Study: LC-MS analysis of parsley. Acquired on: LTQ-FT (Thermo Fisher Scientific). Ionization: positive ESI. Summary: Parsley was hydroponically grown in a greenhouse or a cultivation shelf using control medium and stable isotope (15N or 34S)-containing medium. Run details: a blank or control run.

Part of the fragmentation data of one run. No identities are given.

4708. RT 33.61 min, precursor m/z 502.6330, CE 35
High (20-100%): 484.420; 485.325; 439.002; 457.160; 466.012; 472.662; 480.303. Mid (5-20%): 467.168; 486.833; 277.299; 492.778; 318.818; 411.332; 409.898; 460.877; 415.153; 382.298; 478.886; 455.973; 288.961; 458.944; 441.836. Low (0-5%): 325.932; 380.679.

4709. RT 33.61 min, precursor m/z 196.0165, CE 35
High (20-100%): 138.039; 154.948. Mid (5-20%): 139.084; 151.943; 178.077; 177.183. Low (0-5%): 151.025; 168.142; 133.169; 110.081; 89.064; 152.950; 122.090; 126.106; 125.150; 107.100; 113.133; 121.023; 161.108; 172.867; 149.196; 81.113.

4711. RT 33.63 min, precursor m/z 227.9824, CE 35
High (20-100%): 186.959. Low (0-5%): 210.200; 181.930.

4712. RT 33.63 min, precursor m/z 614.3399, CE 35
High (20-100%): 596.402; 570.356; 605.277; 572.773; 577.650; 555.558; 457.948; 288.321; 557.642. Mid (5-20%): 574.648; 379.195; 571.104; 597.091; 549.735; 521.184; 576.230; 497.272; 568.180; 272.131; 221.136; 200.112. Low (0-5%): 287.155; 486.811.

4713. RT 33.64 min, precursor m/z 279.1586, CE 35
High (20-100%): 204.971; 148.955. Mid (5-20%): 166.997; 261.036; 237.932. Low (0-5%): 201.178; 237.139; 250.939; 243.074.

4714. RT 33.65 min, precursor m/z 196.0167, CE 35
High (20-100%): 138.041; 154.895. Mid (5-20%): 139.139; 152.044; 177.791. Low (0-5%): 109.957; 151.042; 161.144; 167.080; 173.039; 133.115; 88.949; 83.954; 180.870; 124.029; 180.181; 153.011.

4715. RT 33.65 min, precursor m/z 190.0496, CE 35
High (20-100%): 148.937; 172.071. Low (0-5%): 166.822; 134.061; 147.122; 161.207; 142.105; 128.014; 175.070; 143.918; 141.180; 145.877; 119.156.

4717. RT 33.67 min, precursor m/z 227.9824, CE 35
High (20-100%): 186.974. Low (0-5%): 210.198; 209.130.

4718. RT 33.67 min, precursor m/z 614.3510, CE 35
High (20-100%): 568.804; 599.627; 382.963; 580.021; 220.815; 585.928; 595.534; 579.090; 572.867; 263.098; 457.157; 587.832. Mid (5-20%): 440.377; 315.310; 539.898; 558.469; 270.939; 551.415; 597.954.

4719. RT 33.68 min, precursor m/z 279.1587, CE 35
High (20-100%): 204.821; 148.952. Mid (5-20%): 167.023; 261.119. Low (0-5%): 237.944; 237.177; 233.966; 207.081; 236.087; 251.170.

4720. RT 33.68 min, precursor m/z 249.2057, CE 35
High (20-100%): 173.072; 114.967. Mid (5-20%): 231.074; 117.092; 174.871. Low (0-5%): 101.132; 203.162; 208.044; 221.047; 193.089; 190.975; 132.927; 205.091; 149.055; 189.033; 208.975.

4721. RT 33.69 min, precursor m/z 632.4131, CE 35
High (20-100%): 613.948; 207.056; 567.736. Mid (5-20%): 569.887; 546.823; 614.610; 595.793; 502.355; 624.062; 603.778; 263.174; 262.310; 388.212; 559.481; 531.022; 515.268; 618.727. Low (0-5%): 494.063; 530.029; 585.907; 575.008; 608.208.

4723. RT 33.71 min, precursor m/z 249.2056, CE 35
High (20-100%): 173.034; 114.993. Mid (5-20%): 231.069; 207.904; 203.135; 116.868; 220.850. Low (0-5%): 193.237; 101.122; 123.117; 234.067; 189.176; 135.158; 229.045; 144.070; 171.215; 176.181; 213.112; 177.077.

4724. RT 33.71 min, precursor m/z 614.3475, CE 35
High (20-100%): 428.344; 585.774; 404.172; 595.682; 577.844; 596.519; 585.050; 568.010; 265.179; 574.196; 597.496. Mid (5-20%): 456.878; 435.118.

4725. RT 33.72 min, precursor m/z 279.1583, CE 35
High (20-100%): 204.853; 149.000. Mid (5-20%): 166.972; 237.920; 261.153. Low (0-5%): 233.037; 209.168; 251.315; 175.133; 200.857; 258.215.

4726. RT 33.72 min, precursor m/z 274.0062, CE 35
High (20-100%): 256.079; 255.098; 233.071; 250.885; 257.227. Mid (5-20%): 211.096; 160.921; 217.212; 201.194; 163.029; 227.239; 252.112; 164.016; 215.120; 191.131; 175.156; 158.970; 178.055; 200.000; 246.301; 213.018; 179.205. Low (0-5%): 132.918; 193.002; 199.138; 204.136; 116.008; 229.129.

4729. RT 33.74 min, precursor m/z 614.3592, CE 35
High (20-100%): 567.991; 596.523; 570.290; 549.434; 502.400; 586.984; 585.657; 488.856. Mid (5-20%): 572.329; 597.391; 551.329; 578.636; 577.929; 552.979; 558.544; 557.628.

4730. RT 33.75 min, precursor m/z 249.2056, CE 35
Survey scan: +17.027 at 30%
High (20-100%): 173.211; 114.927. Mid (5-20%): 231.178; 193.029; 117.011; 207.996; 174.999; 204.981. Low (0-5%): 189.177; 234.088; 191.235; 225.883; 228.842; 161.055; 167.008; 132.989; 148.829; 209.072.

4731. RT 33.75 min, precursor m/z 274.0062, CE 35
High (20-100%): 256.119; 232.876; 255.248. Mid (5-20%): 199.918; 123.006; 230.065; 231.155; 203.242; 161.137; 211.105; 163.193; 258.216; 202.197; 217.159; 188.226; 228.207; 262.202; 213.228; 246.291. Low (0-5%): 179.980; 257.275; 228.882; 237.222; 203.877; 215.139; 97.075; 198.968; 173.971.

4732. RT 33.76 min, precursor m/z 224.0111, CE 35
High (20-100%): 182.976; 153.141. Mid (5-20%): 152.060; 207.108; 200.834; 208.065; 205.170; 195.193; 206.209. Low (0-5%): 180.008; 165.046; 194.032; 177.133; 138.131; 135.001; 118.098; 180.975; 166.148; 106.950; 196.015; 192.207; 177.942; 145.086; 163.907; 178.942.

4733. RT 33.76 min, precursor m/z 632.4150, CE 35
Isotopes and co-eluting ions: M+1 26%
High (20-100%): 615.037; 474.994; 614.116; 585.631; 622.925; 587.353; 536.194; 502.106; 590.968; 596.258; 564.197; 391.865; 562.045; 218.155; 589.207. Mid (5-20%): 207.190; 500.748; 364.261; 539.902; 617.294; 617.935; 263.103; 557.847; 604.306; 434.096; 531.105.

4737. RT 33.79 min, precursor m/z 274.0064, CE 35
High (20-100%): 233.062; 256.139; 255.219; 246.086; 217.242. Mid (5-20%): 251.040; 257.162; 245.249; 229.923; 228.045; 123.112; 258.005; 238.955; 203.936; 93.115; 111.984; 172.097; 185.178; 218.074; 213.255; 202.134; 189.226; 213.974; 163.158; 227.242. Low (0-5%): 237.033; 147.190; 231.945.

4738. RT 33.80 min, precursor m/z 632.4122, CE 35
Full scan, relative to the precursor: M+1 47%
High (20-100%): 207.148; 613.664; 607.735; 262.765; 475.464; 614.362; 586.861; 560.031; 442.116; 428.143; 570.760. Mid (5-20%): 602.750; 474.745; 597.159; 346.932; 587.903; 283.336; 551.548; 591.065; 383.204; 575.938; 323.371.

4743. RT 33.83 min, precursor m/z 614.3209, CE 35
High (20-100%): 579.011; 596.069; 602.818; 531.394; 568.922; 592.803; 612.817; 463.212; 357.299. Mid (5-20%): 572.068; 571.080; 242.957; 474.785; 567.960; 573.083; 585.931.

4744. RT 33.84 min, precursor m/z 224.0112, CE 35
High (20-100%): 182.931; 153.098. Mid (5-20%): 207.192; 208.124; 152.188. Low (0-5%): 196.246; 176.874; 209.148; 177.901; 165.008; 180.013; 150.996; 169.960; 195.008; 153.921; 167.019; 199.065; 166.181; 160.867; 139.976; 209.927.

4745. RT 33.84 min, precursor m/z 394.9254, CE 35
High (20-100%): 377.114; 349.219; 293.076; 265.010; 339.070; 350.671; 306.965; 366.867; 371.081; 211.063; 312.090; 327.130; 353.412. Mid (5-20%): 315.017; 375.277; 193.087; 139.046; 354.135; 267.960; 240.251; 380.253; 368.853; 387.997; 213.000; 243.125; 344.817; 278.349. Low (0-5%): 137.115.

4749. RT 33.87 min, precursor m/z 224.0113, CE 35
High (20-100%): 182.971. Mid (5-20%): 152.934; 200.806; 207.083; 152.066; 207.961; 206.074. Low (0-5%): 144.960; 205.101; 209.068; 165.048; 195.217; 167.084; 177.946; 188.141; 124.024; 149.133; 179.151; 137.089; 95.081; 117.083; 181.049; 194.215; 122.948; 176.984; 154.024; 139.016.

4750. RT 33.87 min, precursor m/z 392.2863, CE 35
High (20-100%): 149.023; 150.031; 166.956. Mid (5-20%): 373.865; 375.121; 279.245; 280.145; 311.244; 351.009; 303.020; 329.237; 265.272; 346.840; 252.149. Low (0-5%): 111.968; 339.257; 348.731; 363.249; 259.299; 287.029; 357.074; 314.877; 218.226; 365.263; 168.216.

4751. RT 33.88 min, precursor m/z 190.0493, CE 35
High (20-100%): 149.030; 171.977. Low (0-5%): 174.955; 180.873; 172.834; 167.099; 118.976; 169.108; 128.923; 133.990; 130.141.

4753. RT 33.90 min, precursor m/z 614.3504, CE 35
High (20-100%): 568.145; 569.635; 595.445; 552.410; 596.476; 597.462; 554.055; 612.626; 567.411; 576.704; 339.687. Mid (5-20%): 572.373; 481.888; 600.861; 263.098; 251.207; 526.287; 294.967; 415.452; 227.272; 293.189.

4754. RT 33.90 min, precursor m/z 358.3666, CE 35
High (20-100%): 339.745; 312.290; 317.031; 286.349. Mid (5-20%): 305.183; 295.142; 343.390; 268.185; 317.963; 323.258; 325.042. Low (0-5%): 326.066; 269.055; 101.956; 143.967; 118.153; 293.745; 219.970; 157.019; 298.889; 312.931; 270.128; 109.131; 290.977.

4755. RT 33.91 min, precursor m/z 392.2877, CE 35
High (20-100%): 148.971; 150.005; 374.015; 350.898; 279.980; 167.045; 278.829. Mid (5-20%): 380.273; 347.041; 383.360; 328.278; 347.987; 260.946; 342.109; 332.178; 377.188; 374.808. Low (0-5%): 375.418; 363.033; 302.867; 354.261; 240.300; 181.015; 293.076; 333.133; 120.976; 368.669; 340.952.

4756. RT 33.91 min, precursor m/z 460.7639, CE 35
High (20-100%): 419.037; 445.523; 443.302; 414.252; 442.103. Mid (5-20%): 419.964; 437.133; 396.866; 456.434; 235.139; 372.320; 379.167; 193.208; 380.143; 415.127; 355.199; 444.753; 425.385. Low (0-5%): 310.270; 398.684; 420.892; 173.931; 396.257; 362.362; 416.733; 399.384; 439.909; 145.189.

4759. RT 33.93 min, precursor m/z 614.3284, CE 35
High (20-100%): 596.129; 571.727; 564.976; 316.875; 597.255; 572.736. Mid (5-20%): 561.465; 601.329; 568.392; 417.798; 575.812; 311.297; 579.112; 467.852; 357.444; 530.101; 198.937; 590.325; 487.052; 595.084; 487.855. Low (0-5%): 554.527; 413.055; 345.089; 463.074; 585.642; 556.085.

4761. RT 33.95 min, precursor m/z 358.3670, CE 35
High (20-100%): 340.369. Mid (5-20%): 341.365; 316.899. Low (0-5%): 312.347; 105.963; 295.251; 102.003; 318.234; 326.973; 297.704.

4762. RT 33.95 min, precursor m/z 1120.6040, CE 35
High (20-100%): 990.216; 1056.633; 609.496; 1050.794; 776.233.

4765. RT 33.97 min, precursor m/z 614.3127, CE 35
High (20-100%): 596.254; 568.055. Mid (5-20%): 578.526; 537.423; 347.280; 571.082; 591.632; 329.302; 539.627. Low (0-5%): 598.339; 605.288; 488.362; 544.184; 531.934; 561.523; 509.358.

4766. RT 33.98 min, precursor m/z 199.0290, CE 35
High (20-100%): 157.955; 83.056. Mid (5-20%): 96.974; 111.097; 92.984; 94.995; 121.032; 107.009; 68.987; 100.113; 128.152; 181.131; 114.071; 78.945; 180.198; 72.062; 86.051. Low (0-5%): 171.148; 109.049; 71.055; 142.138; 67.038; 96.023; 124.980; 156.071; 135.078; 121.995; 98.087.

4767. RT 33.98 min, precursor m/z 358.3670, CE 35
High (20-100%): 339.839; 106.043; 316.166; 312.387; 296.281; 317.229. Mid (5-20%): 338.084; 322.841; 335.037; 286.326; 295.158; 313.216; 318.118; 349.358; 288.201; 218.267; 261.052; 330.214; 328.152; 206.222. Low (0-5%): 355.890; 262.026; 250.907; 136.093; 300.926; 287.033; 343.243; 319.976.

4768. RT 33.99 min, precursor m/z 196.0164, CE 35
High (20-100%): 138.003; 154.918. Mid (5-20%): 139.094; 178.138; 177.228. Low (0-5%): 151.904; 172.837; 167.066; 167.838; 163.009; 112.117; 88.986; 181.201; 110.061; 161.165; 111.051; 165.187; 119.013; 134.031; 149.006; 132.978; 107.143; 187.036; 120.993; 91.106.

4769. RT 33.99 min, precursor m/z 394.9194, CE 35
High (20-100%): 377.341; 353.898; 339.091; 292.947; 311.091; 381.232; 351.291; 348.837; 367.414. Mid (5-20%): 245.048; 336.303; 386.432; 242.198; 376.277; 148.949; 303.352; 154.870; 226.201; 150.980; 131.127; 379.792; 313.187; 255.301; 267.901. Low (0-5%): 157.125; 160.969; 372.299; 205.106.

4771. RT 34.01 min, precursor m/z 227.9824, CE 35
High (20-100%): 186.870. Low (0-5%): 210.148; 211.050.

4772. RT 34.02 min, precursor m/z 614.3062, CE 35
High (20-100%): 597.432; 596.034; 605.374; 523.722; 590.853; 572.752; 497.966; 578.824; 584.863; 577.014; 258.191; 570.866; 464.338; 196.965; 486.164; 587.049; 296.349. Mid (5-20%): 505.203; 567.955; 417.383; 398.360; 508.821; 528.969; 569.829.

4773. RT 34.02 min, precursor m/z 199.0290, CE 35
High (20-100%): 157.931; 82.992; 96.977; 111.073. Mid (5-20%): 68.991; 121.069; 92.910; 81.044; 107.069; 95.041; 181.193; 100.044; 128.076; 114.106; 163.161; 125.077; 78.893. Low (0-5%): 85.955; 123.097; 66.987; 72.065; 135.107; 109.043; 141.979; 98.106; 139.061; 123.968; 85.008.

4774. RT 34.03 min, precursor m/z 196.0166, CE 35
High (20-100%): 138.067; 154.931. Mid (5-20%): 139.087. Low (0-5%): 163.051; 178.035; 167.993; 177.107; 151.058; 151.986; 134.084; 89.050; 109.969; 124.034; 132.958; 81.059; 152.911; 184.172; 107.065; 172.875; 135.058; 112.930; 136.111; 112.063; 125.927; 161.074; 96.968.

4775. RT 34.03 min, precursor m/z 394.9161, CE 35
High (20-100%): 293.107; 339.028; 354.137; 350.848; 353.275; 377.426; 376.397; 311.054; 365.270; 359.084; 239.165; 340.321; 264.788; 366.382; 157.082; 231.121. Mid (5-20%): 253.112; 278.347; 380.334; 199.065; 140.885; 357.334; 291.765; 240.247; 205.061; 175.176; 331.094; 276.092.

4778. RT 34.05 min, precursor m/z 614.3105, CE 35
High (20-100%): 595.665; 573.181; 577.827; 338.950; 568.667; 582.626; 345.922; 426.129; 431.232; 558.734; 551.362; 454.220; 571.982; 597.002; 442.236; 520.737; 567.989; 567.176; 397.026. Mid (5-20%): 523.818; 602.240; 243.197; 596.284; 549.528; 521.439; 588.261.

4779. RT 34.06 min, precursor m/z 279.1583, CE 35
High (20-100%): 205.042; 148.974. Mid (5-20%): 166.998; 237.861; 261.082. Low (0-5%): 273.891; 236.984; 232.966; 195.194; 203.238; 234.978.

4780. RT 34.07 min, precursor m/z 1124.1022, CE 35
High (20-100%): 991.255; 992.272; 791.269; 779.954; 657.122. Mid (5-20%): 1057.150.

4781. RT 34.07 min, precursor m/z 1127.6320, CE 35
High (20-100%): 1109.290. Mid (5-20%): 1091.358; 1108.186.

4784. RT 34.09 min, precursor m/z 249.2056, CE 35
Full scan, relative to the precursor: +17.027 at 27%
High (20-100%): 173.014; 114.875. Mid (5-20%): 174.919; 231.052; 116.900; 221.094; 208.047; 101.009; 193.128. Low (0-5%): 236.997; 133.158; 161.012; 205.006; 165.108; 208.919; 203.129; 239.783; 134.978; 189.041; 204.244; 100.101; 237.793; 192.229; 234.089; 176.203.
